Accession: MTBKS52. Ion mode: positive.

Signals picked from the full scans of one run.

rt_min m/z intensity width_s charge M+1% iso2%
15.16 529.225 3.4e1 8 - - -
15.16 646.583 3.2e1 4 - - -
15.16 146.986 2.3e1 6 - - -
15.16 674.612 2.1e1 4 - - -
15.16 549.471 1.9e1 3 - - -
15.16 527.497 1.6e1 8 - - -
15.17 186.979 6.2e1 8 - - -
15.17 101.972 2.0e1 8 - - -
15.17 715.144 1.7e1 10 - - -
15.17 631.569 1.6e1 5 - - -
15.17 147.952 1.3e1 6 - - -
15.17 493.444 7.1e0 5 - - -
15.18 115.971 6.2e1 36 - - -
15.18 145.959 5.4e1 39 - - -
15.18 515.321 3.8e1 6 - - -
15.18 498.475 2.9e1 7 - - -
15.18 125.981 2.1e1 6 - - -
15.18 538.391 1.2e1 4 - - -
15.18 111.336 1.1e1 4 - - -
15.19 564.514 4.7e1 12 - - -
15.19 580.552 3.5e1 3 - - -
15.19 572.473 2.3e1 7 - - -
15.19 586.493 1.8e1 4 - - -
15.19 647.388 1.3e1 3 - - -
15.19 136.032 1.1e1 4 - - -
15.20 144.987 5.5e1 10 - - -
15.20 524.479 5.1e1 6 - - -
15.20 540.514 3.9e1 4 - - -
15.20 634.586 3.6e1 4 - - -
15.20 551.492 3.3e1 4 - - -
15.20 596.576 2.8e1 8 - - -
15.20 480.427 2.6e1 8 - - -
15.20 510.358 2.5e1 9 - - -
15.20 535.474 2.2e1 7 - - -
15.20 544.451 2.0e1 5 - - -
15.20 102.513 1.2e1 8 - - -
15.20 642.080 8.3e0 6 - - -
15.20 660.596 3.1e1 8 - - -
15.20 496.450 3.0e1 3 - - -
15.20 547.478 1.6e1 9 - - -
